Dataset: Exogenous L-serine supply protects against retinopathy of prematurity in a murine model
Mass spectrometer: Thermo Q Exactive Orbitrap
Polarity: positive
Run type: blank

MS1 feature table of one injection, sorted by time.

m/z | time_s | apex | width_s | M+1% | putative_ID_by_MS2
281.026 | 177 | 4.1e6 | 8 | 8 |
387.192 | 177 | 8.6e5 | 9 | 17 |
286.979 | 177 | 5.7e5 | 9 | 10 |
84.081 | 177 | 4.2e5 | 9 | - |
92.037 | 177 | 3.8e5 | 740 | 5 |
128.079 | 177 | 2.0e5 | 8 | - |
128.026 | 177 | 1.8e5 | 8 | - |
171.138 | 177 | 1.6e5 | 11 | - |
300.991 | 177 | 1.5e5 | 9 | - |
235.132 | 177 | 9.4e4 | 9 | - |
404.219 | 177 | 9.4e4 | 11 | - |
279.061 | 177 | 8.2e4 | 9 | - |
69.070 | 177 | 6.4e4 | 9 | - |
315.195 | 177 | 6.0e4 | 11 | - |
432.250 | 177 | 5.9e4 | 9 | - |
88.022 | 178 | 1.7e7 | 10 | 3 |
302.916 | 178 | 4.4e6 | 12 | 5 |
119.994 | 178 | 4.2e6 | 10 | 2 |
240.995 | 178 | 3.9e6 | 10 | 5 |
195.937 | 178 | 1.2e6 | 6 | 3 |
138.004 | 178 | 9.0e5 | 10 | - |
228.195 | 178 | 3.8e5 | 10 | 13 |
306.910 | 178 | 3.1e5 | 12 | - |
236.112 | 178 | 2.9e5 | 8 | - |
158.154 | 178 | 1.8e5 | 9 | - |
276.143 | 178 | 1.6e5 | 9 | - |
86.097 | 178 | 1.2e5 | 32 | - |
89.021 | 178 | 1.2e5 | 8 | - |
500.378 | 178 | 9.1e4 | 10 | - |
241.994 | 178 | 8.9e4 | 6 | - |
303.916 | 178 | 7.8e4 | 12 | - |
295.190 | 178 | 7.7e4 | 11 | - |
140.000 | 178 | 6.6e4 | 8 | - |
235.180 | 180 | 1.1e6 | 9 | 13 | C14H23N2O+
172.169 | 180 | 2.2e5 | 9 | - |
159.065 | 180 | 2.2e5 | 9 | - |
239.127 | 180 | 2.1e5 | 9 | 14 |
163.075 | 180 | 1.6e5 | 9 | - |
161.096 | 180 | 1.3e5 | 15 | 11 |
165.054 | 180 | 1.2e5 | 9 | - |
277.179 | 180 | 1.2e5 | 13 | 21 |
203.106 | 180 | 8.8e4 | 12 | - |
239.030 | 180 | 7.7e4 | 7 | - |
262.143 | 180 | 6.4e4 | 9 | - |
167.993 | 181 | 7.9e5 | 10 | 6 |
311.184 | 181 | 1.7e5 | 9 | 17 |
279.092 | 181 | 1.2e5 | 10 | - |
95.086 | 181 | 8.2e4 | 31 | - |
181.122 | 181 | 5.8e4 | 12 | - |
238.099 | 183 | 1.2e6 | 8 | 11 | C13H16ClNO [M+H]+
123.080 | 183 | 2.6e5 | 19 | 5 |
442.336 | 183 | 1.5e5 | 10 | 23 |
91.055 | 183 | 7.3e4 | 32 | - |
183.078 | 183 | 6.5e4 | 7 | - |
121.101 | 183 | 6.4e4 | 22 | - |
384.294 | 184 | 1.4e5 | 8 | 19 |
174.131 | 184 | 1.4e5 | 7 | - |
118.065 | 184 | 1.2e5 | 20 | - |
125.015 | 184 | 6.0e4 | 8 | - |
149.059 | 185 | 3.1e5 | 8 | 6 |
367.268 | 185 | 1.2e5 | 10 | 20 |
277.079 | 185 | 8.1e4 | 8 | - |
217.106 | 185 | 8.0e4 | 8 | - |
139.135 | 187 | 5.0e5 | 7 | 8 |
96.081 | 187 | 1.7e5 | 8 | - |
140.143 | 187 | 1.1e5 | 11 | - |
207.158 | 188 | 2.9e5 | 9 | 8 |
172.096 | 188 | 9.4e4 | 9 | - |
309.226 | 189 | 4.9e5 | 8 | 13 |
171.149 | 189 | 4.5e5 | 9 | 8 |
201.102 | 189 | 2.9e5 | 7 | 9 |
163.132 | 189 | 1.3e5 | 9 | - |
234.133 | 191 | 5.7e5 | 7 | 9 |
162.040 | 192 | 7.5e4 | 11 | - |
97.065 | 192 | 6.3e4 | 29 | - |
172.133 | 192 | 6.3e4 | 13 | - |
233.116 | 193 | 5.8e4 | 8 | - |
251.184 | 195 | 8.6e5 | 8 | 11 |
109.101 | 195 | 1.1e5 | 13 | - |
183.101 | 196 | 2.5e5 | 8 | 8 |
207.123 | 196 | 1.1e5 | 196 | 11 |
147.983 | 196 | 8.1e4 | 349 | - |
105.954 | 196 | 6.9e4 | 109 | - |
103.955 | 197 | 1.7e5 | 22 | - |
73.065 | 199 | 2.7e5 | 7 | - |
233.914 | 200 | 6.6e5 | 24 | - |
235.912 | 200 | 6.0e5 | 24 | 4 |
221.110 | 200 | 1.5e5 | 9 | 10 |
149.117 | 200 | 1.1e5 | 7 | - |
343.294 | 200 | 6.1e4 | 7 | - |
226.179 | 201 | 6.4e5 | 5 | 11 |
244.190 | 201 | 3.1e5 | 5 | 10 |
266.172 | 201 | 5.8e4 | 4 | - |
193.143 | 203 | 8.1e5 | 7 | 7 |
189.057 | 203 | 7.5e5 | 12 | 6 |
128.053 | 203 | 5.4e5 | 5 | - |
393.285 | 203 | 1.6e5 | 5 | 22 |
117.091 | 203 | 1.5e5 | 7 | - |
376.258 | 203 | 1.3e5 | 5 | - |
147.010 | 203 | 1.1e5 | 7 | - |
160.024 | 203 | 8.3e4 | 5 | - |
119.994 | 203 | 8.2e4 | 5 | - |
167.106 | 203 | 8.0e4 | 19 | - |
240.995 | 203 | 5.8e4 | 5 | - |
98.072 | 204 | 8.5e5 | 5 | - |
112.087 | 204 | 5.1e5 | 5 | - |
110.071 | 204 | 5.1e5 | 5 | - |
122.071 | 204 | 3.8e5 | 5 | - |
140.082 | 204 | 3.4e5 | 5 | - |
137.082 | 204 | 3.1e5 | 5 | - |
97.076 | 204 | 2.7e5 | 8 | - |
114.066 | 204 | 2.6e5 | 5 | - |
126.066 | 204 | 1.9e5 | 5 | - |
151.097 | 204 | 1.8e5 | 9 | - |
154.097 | 204 | 1.7e5 | 5 | - |
128.082 | 204 | 1.6e5 | 5 | - |
136.087 | 204 | 1.5e5 | 5 | - |
113.071 | 204 | 1.5e5 | 5 | - |
152.081 | 204 | 1.4e5 | 5 | - |
138.066 | 204 | 1.4e5 | 5 | - |
156.076 | 204 | 1.4e5 | 7 | - |
100.051 | 204 | 1.4e5 | 5 | - |
125.082 | 204 | 1.2e5 | 5 | - |
111.056 | 204 | 1.1e5 | 5 | - |
153.077 | 204 | 1.0e5 | 7 | - |
167.092 | 204 | 1.0e5 | 7 | - |
170.092 | 204 | 9.9e4 | 5 | - |
99.067 | 204 | 9.4e4 | 8 | - |
95.061 | 204 | 9.1e4 | 9 | - |
179.092 | 204 | 8.2e4 | 11 | - |
149.082 | 204 | 7.9e4 | 5 | - |
109.076 | 204 | 7.3e4 | 5 | - |
123.067 | 204 | 7.2e4 | 5 | - |
142.097 | 204 | 7.2e4 | 8 | - |
129.066 | 204 | 7.0e4 | 5 | - |
163.097 | 204 | 6.9e4 | 7 | - |
115.087 | 204 | 6.7e4 | 5 | - |
138.102 | 204 | 5.9e4 | 5 | - |
144.982 | 206 | 4.9e6 | 575 | 4 |
111.092 | 206 | 2.6e5 | 13 | 6 |
266.105 | 206 | 1.2e5 | 48 | - |
117.106 | 206 | 7.7e4 | 12 | - |
102.066 | 208 | 8.2e4 | 5 | - |
75.056 | 208 | 6.9e4 | 5 | - |
87.056 | 208 | 6.5e4 | 5 | - |
130.086 | 213 | 2.0e5 | 17 | - |
190.107 | 213 | 2.0e5 | 32 | - |
167.993 | 216 | 3.1e6 | 11 | 7 |
156.138 | 216 | 4.6e5 | 13 | 8 |
270.941 | 216 | 4.4e5 | 11 | 7 |
396.901 | 216 | 1.2e5 | 11 | 12 |
146.081 | 216 | 7.8e4 | 416 | - |
223.949 | 219 | 4.6e5 | 15 | 5 |
136.021 | 221 | 1.6e5 | 24 | - |
192.122 | 224 | 8.5e5 | 21 | 7 |
132.102 | 224 | 1.3e5 | 31 | - |
114.091 | 225 | 9.1e5 | 233 | 6 |
80.050 | 225 | 2.6e5 | 16 | 6 |
181.025 | 226 | 3.2e5 | 15 | 5 |
192.159 | 232 | 1.0e5 | 27 | 10 |
100.076 | 233 | 4.7e5 | 19 | 5 |
298.096 | 234 | 8.6e4 | 35 | - |
239.148 | 238 | 2.5e5 | 31 | - |
98.072 | 247 | 7.9e5 | 5 | - |
110.071 | 247 | 4.1e5 | 5 | - |
122.071 | 247 | 3.7e5 | 5 | - |
112.087 | 247 | 3.5e5 | 5 | - |
97.076 | 247 | 3.2e5 | 5 | - |
137.082 | 247 | 2.9e5 | 5 | - |
140.082 | 247 | 2.4e5 | 5 | - |
126.066 | 247 | 1.4e5 | 5 | - |
151.097 | 247 | 1.4e5 | 5 | - |
136.087 | 247 | 1.3e5 | 5 | - |
85.076 | 247 | 1.2e5 | 22 | - |
113.071 | 247 | 1.2e5 | 5 | - |
95.061 | 247 | 1.2e5 | 5 | - |
108.056 | 247 | 9.3e4 | 31 | - |
111.055 | 247 | 9.2e4 | 5 | - |
154.097 | 247 | 9.2e4 | 5 | - |
100.051 | 247 | 9.2e4 | 5 | - |
138.066 | 247 | 8.8e4 | 5 | - |
156.076 | 247 | 7.8e4 | 5 | - |
128.082 | 247 | 7.6e4 | 5 | - |
153.077 | 247 | 7.6e4 | 5 | - |
155.092 | 247 | 7.0e4 | 5 | - |
123.066 | 247 | 6.9e4 | 5 | - |
149.082 | 247 | 6.8e4 | 5 | - |
163.097 | 247 | 6.5e4 | 5 | - |
179.092 | 247 | 6.4e4 | 7 | - |
141.077 | 247 | 6.3e4 | 5 | - |
167.092 | 247 | 5.9e4 | 5 | - |
117.066 | 247 | 5.8e4 | 5 | - |
109.076 | 248 | 1.8e5 | 12 | 5 |
146.117 | 249 | 7.8e4 | 18 | 9 |
98.072 | 252 | 5.1e5 | 5 | - |
101.071 | 252 | 2.9e5 | 5 | - |
73.077 | 252 | 2.7e5 | 5 | - |
75.056 | 252 | 1.2e5 | 5 | - |
87.056 | 252 | 1.0e5 | 5 | - |
117.066 | 252 | 8.0e4 | 7 | - |
102.066 | 252 | 7.0e4 | 5 | - |
195.122 | 255 | 5.1e5 | 27 | 7 |
211.097 | 265 | 2.3e5 | 25 | 10 |
86.060 | 272 | 1.3e5 | 21 | - |
225.947 | 273 | 5.8e4 | 18 | - |
206.138 | 274 | 1.3e5 | 22 | 8 |
123.055 | 277 | 1.7e6 | 17 | 6 |
151.096 | 278 | 4.3e5 | 20 | 4 |
89.060 | 278 | 6.2e4 | 22 | - |
168.123 | 278 | 6.1e4 | 20 | - |
98.072 | 293 | 1.0e6 | 5 | - |
112.087 | 293 | 7.6e5 | 5 | - |
122.071 | 293 | 7.2e5 | 5 | - |
110.071 | 293 | 7.0e5 | 5 | - |
137.082 | 293 | 6.9e5 | 5 | - |
140.082 | 293 | 5.8e5 | 5 | - |
97.076 | 293 | 3.9e5 | 5 | - |
126.066 | 293 | 3.2e5 | 5 | - |
136.087 | 293 | 3.2e5 | 5 | - |
154.097 | 293 | 3.1e5 | 5 | - |
114.066 | 293 | 2.9e5 | 5 | - |
128.082 | 293 | 2.5e5 | 5 | - |
138.066 | 293 | 2.4e5 | 5 | - |
113.071 | 293 | 2.2e5 | 5 | - |
152.081 | 293 | 2.2e5 | 5 | - |
155.092 | 293 | 2.2e5 | 11 | - |
99.056 | 293 | 2.1e5 | 5 | - |
156.076 | 293 | 2.1e5 | 5 | - |
125.082 | 293 | 2.0e5 | 5 | - |
153.077 | 293 | 1.8e5 | 5 | - |
117.066 | 293 | 1.8e5 | 9 | - |
167.092 | 293 | 1.8e5 | 5 | - |
139.098 | 293 | 1.7e5 | 7 | - |
179.092 | 293 | 1.7e5 | 5 | - |
149.082 | 293 | 1.6e5 | 5 | - |
111.055 | 293 | 1.6e5 | 5 | - |
109.076 | 293 | 1.6e5 | 11 | - |
111.092 | 293 | 1.6e5 | 5 | - |
163.097 | 293 | 1.6e5 | 5 | - |
170.092 | 293 | 1.5e5 | 5 | - |
141.077 | 293 | 1.5e5 | 5 | - |
123.067 | 293 | 1.4e5 | 5 | - |
100.051 | 293 | 1.4e5 | 5 | - |
127.086 | 293 | 1.4e5 | 5 | - |
166.097 | 293 | 1.3e5 | 5 | - |
95.061 | 293 | 1.3e5 | 5 | - |
124.051 | 293 | 1.3e5 | 8 | - |
138.102 | 293 | 1.2e5 | 5 | - |
142.097 | 293 | 1.2e5 | 5 | - |
131.081 | 293 | 1.2e5 | 5 | - |
165.077 | 293 | 1.1e5 | 8 | - |
150.102 | 293 | 1.1e5 | 7 | - |
193.108 | 293 | 1.1e5 | 5 | - |
142.061 | 293 | 1.1e5 | 8 | - |
108.056 | 293 | 1.0e5 | 5 | - |
115.087 | 293 | 1.0e5 | 5 | - |
168.113 | 293 | 9.3e4 | 5 | - |
141.066 | 293 | 9.3e4 | 5 | - |
99.067 | 293 | 8.9e4 | 5 | - |
127.061 | 293 | 8.8e4 | 8 | - |
129.066 | 293 | 8.7e4 | 5 | - |
134.071 | 293 | 8.6e4 | 5 | - |
164.093 | 293 | 8.6e4 | 8 | - |
148.087 | 293 | 8.0e4 | 5 | - |
139.061 | 293 | 7.9e4 | 5 | - |
197.103 | 293 | 7.7e4 | 11 | - |
139.086 | 293 | 7.5e4 | 5 | - |
165.113 | 293 | 7.5e4 | 9 | - |
195.087 | 293 | 7.3e4 | 8 | - |
130.061 | 293 | 7.0e4 | 5 | - |
135.066 | 293 | 6.7e4 | 5 | - |
184.107 | 293 | 6.6e4 | 5 | - |
164.081 | 293 | 6.6e4 | 7 | - |
143.081 | 293 | 6.4e4 | 5 | - |
150.066 | 293 | 6.4e4 | 7 | - |
127.050 | 293 | 6.2e4 | 5 | - |
169.072 | 293 | 6.1e4 | 5 | - |
145.097 | 293 | 6.1e4 | 5 | - |
103.955 | 296 | 1.3e5 | 18 | - |
349.074 | 298 | 8.4e4 | 32 | 8 |
263.037 | 298 | 5.8e4 | 31 | - |
98.072 | 303 | 7.9e5 | 5 | - |
110.071 | 303 | 2.9e5 | 5 | - |
112.087 | 303 | 2.6e5 | 5 | - |
122.071 | 303 | 2.6e5 | 5 | - |
140.082 | 303 | 1.9e5 | 5 | - |
114.066 | 303 | 1.8e5 | 5 | - |
137.082 | 303 | 1.7e5 | 5 | - |
84.056 | 303 | 1.7e5 | 5 | - |
126.066 | 303 | 1.5e5 | 5 | - |
75.056 | 303 | 1.2e5 | 5 | - |
117.066 | 303 | 1.2e5 | 8 | - |
85.040 | 303 | 1.2e5 | 5 | - |
100.051 | 303 | 1.2e5 | 5 | - |
113.071 | 303 | 1.1e5 | 5 | - |
102.066 | 303 | 9.0e4 | 5 | - |
128.082 | 303 | 9.0e4 | 5 | - |
87.056 | 303 | 9.0e4 | 5 | - |
138.066 | 303 | 8.8e4 | 5 | - |
156.076 | 303 | 8.8e4 | 5 | - |
95.061 | 303 | 8.4e4 | 5 | - |
136.087 | 303 | 8.1e4 | 5 | - |
151.097 | 303 | 7.6e4 | 8 | - |
89.035 | 303 | 7.1e4 | 8 | - |
123.066 | 303 | 6.4e4 | 5 | - |
89.071 | 303 | 6.3e4 | 5 | - |
142.061 | 303 | 6.2e4 | 7 | - |
167.092 | 303 | 6.1e4 | 5 | - |
141.077 | 303 | 6.1e4 | 7 | - |
154.097 | 303 | 5.9e4 | 5 | - |
153.077 | 303 | 5.8e4 | 5 | - |
79.022 | 310 | 1.2e5 | 14 | - |
69.045 | 314 | 6.5e4 | 12 | - |
229.050 | 315 | 2.9e5 | 125 | 7 |
103.955 | 322 | 1.3e5 | 19 | - |
256.263 | 326 | 3.6e5 | 373 | - |
302.916 | 328 | 8.7e5 | 17 | 3 |
188.037 | 331 | 1.1e5 | 315 | - |
223.949 | 332 | 1.6e6 | 15 | 4 |
303.924 | 332 | 2.0e5 | 12 | 6 |
91.029 | 332 | 6.2e4 | 706 | - |
182.922 | 332 | 5.9e4 | 15 | - |
88.022 | 333 | 2.5e5 | 13 | - |
271.952 | 333 | 1.3e5 | 16 | 7 |
106.086 | 335 | 5.9e4 | 19 | - |
148.096 | 338 | 2.7e5 | 23 | 5 |
192.985 | 340 | 9.6e4 | 12 | 6 |
239.980 | 341 | 7.1e4 | 12 | - |
130.086 | 345 | 3.6e5 | 17 | 6 |
103.955 | 348 | 1.3e5 | 64 | - |
98.072 | 350 | 4.8e5 | 5 | - |
110.071 | 350 | 1.8e5 | 5 | - |
112.087 | 350 | 1.5e5 | 5 | - |
122.071 | 350 | 1.5e5 | 5 | - |
140.082 | 350 | 1.3e5 | 5 | - |
137.082 | 350 | 1.2e5 | 5 | - |
126.066 | 350 | 8.7e4 | 5 | - |
75.056 | 350 | 7.8e4 | 5 | - |
100.051 | 350 | 6.9e4 | 5 | - |
117.066 | 350 | 6.8e4 | 5 | - |
87.056 | 350 | 6.3e4 | 5 | - |
171.149 | 353 | 3.2e5 | 23 | 8 |
136.062 | 362 | 2.7e5 | 23 | 5 |
268.103 | 366 | 1.2e6 | 20 | 9 |
111.055 | 369 | 9.0e4 | 52 | - |
93.045 | 370 | 5.9e4 | 16 | - |
121.040 | 372 | 7.4e5 | 16 | 6 |
139.050 | 372 | 3.7e5 | 16 | 5 |
182.190 | 373 | 1.7e5 | 20 | 11 |
98.072 | 389 | 2.7e5 | 5 | - |
73.077 | 389 | 1.4e5 | 5 | - |
75.056 | 389 | 1.1e5 | 5 | - |
102.066 | 389 | 6.5e4 | 7 | - |
87.056 | 389 | 5.8e4 | 5 | - |
130.159 | 401 | 4.6e6 | 19 | 0 |
131.162 | 401 | 4.0e5 | 19 | 3 |
98.072 | 411 | 2.0e5 | 5 | - |
73.077 | 411 | 1.0e5 | 5 | - |
281.047 | 413 | 1.4e5 | 189 | 6 |
103.955 | 413 | 1.4e5 | 16 | - |
263.037 | 413 | 7.4e4 | 192 | - |
239.001 | 415 | 1.9e5 | 375 | - |
189.123 | 415 | 1.5e5 | 419 | - |
349.074 | 415 | 8.5e4 | 186 | - |
190.050 | 417 | 6.4e4 | 173 | - |
103.955 | 425 | 1.2e5 | 19 | - |
137.046 | 427 | 2.7e5 | 13 | 4 |
114.066 | 427 | 1.7e5 | 16 | 3 |
150.112 | 429 | 1.4e6 | 15 | 6 |
122.081 | 437 | 1.7e6 | 256 | 4 |
120.081 | 440 | 4.1e5 | 17 | 8 |
166.086 | 440 | 4.0e5 | 16 | 8 |
176.113 | 441 | 7.5e4 | 16 | - |
129.105 | 441 | 6.7e4 | 16 | - |
103.955 | 443 | 1.3e5 | 8 | - |
137.081 | 448 | 6.3e4 | 15 | - |
103.955 | 453 | 1.4e5 | 12 | - |
168.068 | 459 | 8.9e5 | 341 | - |
98.072 | 459 | 4.6e5 | 5 | - |
124.087 | 459 | 3.9e5 | 127 | - |
110.071 | 459 | 2.9e5 | 5 | - |
97.076 | 459 | 2.4e5 | 5 | - |
112.087 | 459 | 2.3e5 | 5 | - |
122.071 | 459 | 2.0e5 | 5 | - |
140.082 | 459 | 1.4e5 | 5 | - |
126.066 | 459 | 8.9e4 | 5 | - |
113.071 | 459 | 8.2e4 | 5 | - |
95.061 | 459 | 8.0e4 | 5 | - |
136.087 | 459 | 7.8e4 | 5 | - |
154.097 | 459 | 7.7e4 | 5 | - |
151.097 | 459 | 7.7e4 | 5 | - |
85.077 | 459 | 7.1e4 | 5 | - |
128.082 | 459 | 6.2e4 | 5 | - |
100.051 | 459 | 5.8e4 | 5 | - |
81.045 | 460 | 7.0e4 | 371 | - |
190.107 | 462 | 2.0e5 | 266 | - |
291.069 | 463 | 6.1e5 | 17 | 9 |
130.050 | 463 | 1.9e5 | 14 | 5 |
103.955 | 463 | 1.4e5 | 8 | - |
137.046 | 466 | 1.1e6 | 15 | 4 |
